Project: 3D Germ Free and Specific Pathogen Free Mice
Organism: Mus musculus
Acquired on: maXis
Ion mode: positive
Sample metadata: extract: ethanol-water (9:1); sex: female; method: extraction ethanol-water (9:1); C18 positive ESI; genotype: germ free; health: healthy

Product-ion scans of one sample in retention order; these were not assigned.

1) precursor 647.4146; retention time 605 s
Medium (5-25%): 87.0464,94.0745,121.1014,132.0963,144.0838,157.1296,194.1418,235.1380,237.1816,247.1230,263.1300,272.2690,281.1360,299.1517,312.7076,314.9790,319.2196,323.1455,342.7814,376.2344,415.2573,420.2669,431.0860,475.2641,535.2865,584.3896,587.4167,606.4491,644.4382,645.4147,645.5837,645.7032
Strong (>25%): 538.3453,587.3807,645.4911,647.4086

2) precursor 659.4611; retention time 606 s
Weak (<5%): 205.1263,353.2132,417.2762,577.4545,600.4495,657.4709
Medium (5-25%): 237.0747,383.1437,439.2036,440.2080,465.3300,496.2650,547.3304,548.3452,552.3354,599.4429
Strong (>25%): 495.2661,551.3262,607.3936,659.4609

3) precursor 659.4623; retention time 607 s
Weak (<5%): 136.8236,282.8828,334.1330,429.2963,440.2029,487.3149,552.3354,578.4583,650.4192
Medium (5-25%): 109.1070,117.0903,157.1221,223.1456,269.1479,353.2042,357.2473,381.2709,383.1374,417.2731,443.3300,463.2803,465.3302,495.3343,496.2667,547.3307,551.4027,577.4560,599.4419,600.4492,607.4673,656.4614
Strong (>25%): 439.2011,495.2642,551.3305,607.3912,659.4601

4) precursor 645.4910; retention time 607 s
Medium (5-25%): 87.0463,133.1079,135.0760,180.1155,197.0776,198.8620,204.0874,235.0128,235.1348,264.1659,264.2726,284.2888,285.1105,285.2347,293.1516,335.2148,351.1567,365.2912,371.1541,387.2368,429.2881,442.8910,443.1797,455.3477,459.1819,486.3398,503.3371,539.4258,562.8751,568.7620,588.4183,600.4473,643.3979,643.4594,643.5679
Strong (>25%): 645.4923

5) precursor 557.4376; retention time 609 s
Weak (<5%): 80.9478,87.0426,107.9678,113.0601,125.0885,160.0331,174.9612,212.7854,236.9945,237.9043,242.9964,265.1876,267.1887,274.2499,285.8155,287.1479,287.2018,311.3130,321.1292,342.7698,357.1493,379.1156,393.0277,413.2862,422.2450,479.8728,507.9586,515.3236,530.8446,554.7635,555.1292,555.3306,555.3961,555.4290,555.4784
Strong (>25%): 557.4386

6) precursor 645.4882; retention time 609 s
Medium (5-25%): 44.9699,111.1197,125.0929,129.0523,159.1191,184.8872,185.8860,186.8874,253.9439,269.1288,270.1112,281.1474,303.1426,311.2850,313.2767,318.0765,318.2857,320.1946,321.2574,353.7688,372.9558,401.3272,423.3159,424.1834,436.9825,447.2772,465.3723,477.3796,543.8851,588.3357,591.3870,593.4238,642.5439,643.4109,643.4512
Strong (>25%): 645.4905

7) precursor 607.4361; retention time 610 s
Medium (5-25%): 142.9357,171.0498,180.0993,195.0844,208.1139,213.7812,218.1308,234.0780,259.1655,295.1150,295.1948,304.1495,304.1922,311.3341,321.1648,355.1086,355.3446,388.2972,392.2517,435.2948,438.1926,525.4995,543.9594,547.4932,549.4252,605.6260
Strong (>25%): 276.1578,305.1518,322.1662,323.1669,430.3468,434.2852,494.3165,604.4354,605.3963,607.4452

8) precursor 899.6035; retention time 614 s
Weak (<5%): 87.0482,97.0670,149.0870,174.1235,200.1262,203.1275,205.1294,220.1799,221.1772,227.2072,261.1718,273.1221,340.1290,349.1293,366.1996,396.1988,397.2045,399.2315,425.2077,481.3155,491.3058,505.4262,520.2543,602.4409,602.9826,605.4208,644.4302,679.4244,681.4482,704.7764,815.5556,854.8419,895.7006,896.5149
Medium (5-25%): 219.1741
Strong (>25%): 899.6009

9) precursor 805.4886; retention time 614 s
Medium (5-25%): 72.0330,86.0993,115.0749,117.0645,117.0881,163.1127,171.0992,193.0988,197.0886,223.0941,244.1816,247.1144,311.1203,390.9970,416.1778,416.2195,417.1710,473.2423,492.2624,496.3416,529.3068,581.2339,620.2920,638.2998,689.6285,696.5207,802.5348,803.5551,803.6582
Strong (>25%): 415.1778,415.2143,471.2383,472.2389,527.3004,528.3066,563.2240

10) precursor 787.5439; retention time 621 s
Weak (<5%): 87.0464,116.9807,124.0883,125.0887,157.1197,185.0745,268.1778,277.2179,310.3218,312.1208,334.2271,373.0025,407.2474,447.3059,479.2294,546.3413,705.5579,749.0524,784.2262
Medium (5-25%): 138.9830,239.2403,294.1703,308.1545,589.9241,595.4750,784.5681,787.5457
Strong (>25%): 184.0764

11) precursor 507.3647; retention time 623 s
Medium (5-25%): 91.0565,95.0854,135.0781,140.0651,149.1014,168.0807,193.0599,198.9934,203.1000,211.0635,267.1202,284.8282,307.1530,319.1585,339.1684,342.1295,342.2950,351.2455,361.1573,369.1532,381.3403,393.2214,395.2373,396.2452,397.2397,410.8970,459.3302,459.3643,462.3814,489.3157,504.3010,504.4056,504.4473,505.3426
Strong (>25%): 505.3698,507.3609

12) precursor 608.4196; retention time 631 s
Medium (5-25%): 87.0405,90.9767,133.9873,136.0732,147.0427,149.0041,149.0987,159.1162,193.0493,194.1245,225.0787,251.1035,264.1683,281.2993,282.1402,299.0536,327.1445,488.3261,493.2859,496.3022,499.0455,503.3979
Strong (>25%): 156.9920,222.1385,227.0925,239.0544,243.0888,310.2996,364.2005,383.2209,495.2879,547.3863,553.3911,605.3927,606.4105,608.4230
